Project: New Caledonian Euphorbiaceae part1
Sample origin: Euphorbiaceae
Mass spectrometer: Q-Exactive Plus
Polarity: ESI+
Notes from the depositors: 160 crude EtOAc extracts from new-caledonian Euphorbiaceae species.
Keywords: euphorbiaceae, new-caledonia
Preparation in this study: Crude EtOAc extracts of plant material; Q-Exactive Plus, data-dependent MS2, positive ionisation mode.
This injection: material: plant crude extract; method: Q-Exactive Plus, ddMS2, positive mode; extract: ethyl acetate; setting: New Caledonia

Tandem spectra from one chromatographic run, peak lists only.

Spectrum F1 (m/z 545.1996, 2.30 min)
strong (>30%): 545.199
medium (5-30%): 203.053 354.054 365.138 385.072
weak (<5%): 330.146 338.023 339.032 358.051 383.146

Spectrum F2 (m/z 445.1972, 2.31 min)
strong (>30%): 190.086 222.113 223.120 445.197
medium (5-30%): 144.081 162.091 208.097 218.081 219.089 428.194

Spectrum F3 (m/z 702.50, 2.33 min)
strong (>30%): 702.496
weak (<5%): 532.937

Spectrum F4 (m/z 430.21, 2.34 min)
strong (>30%): 218.081 220.097 261.123 397.176 398.179 430.205
medium (5-30%): 219.085 221.100 262.126 327.170

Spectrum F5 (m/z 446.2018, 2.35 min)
strong (>30%): 69.034 85.029 87.045 97.029 115.039 133.050 190.086 208.097 222.112 223.119

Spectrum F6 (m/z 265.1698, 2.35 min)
strong (>30%): 108.081 134.096 208.112 222.128 236.144 265.170
medium (5-30%): 114.092 158.096 234.128 248.144

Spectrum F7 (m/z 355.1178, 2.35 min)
strong (>30%): 71.013 159.080 187.075 199.112 227.106 233.081
medium (5-30%): 55.019 133.065 209.096 261.075

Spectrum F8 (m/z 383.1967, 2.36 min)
strong (>30%): 190.086 351.170 383.197
medium (5-30%): 114.091 162.091 191.090 194.118 323.175 352.174
weak (<5%): 208.133

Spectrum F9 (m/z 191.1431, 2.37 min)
strong (>30%): 107.086 133.101 173.132 191.143
medium (5-30%): 69.034 81.070 109.101 121.101 137.096 149.132

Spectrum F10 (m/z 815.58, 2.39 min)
strong (>30%): 815.580
weak (<5%): 73.940 135.068 229.903

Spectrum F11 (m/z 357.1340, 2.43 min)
strong (>30%): 81.034 357.133
medium (5-30%): 93.034 121.029 133.065 237.127 265.123 267.138 282.125 311.128

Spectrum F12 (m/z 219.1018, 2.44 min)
strong (>30%): 219.102
medium (5-30%): 175.075
weak (<5%): 91.055 145.065 145.101 147.080 173.096 174.068 176.079 189.091
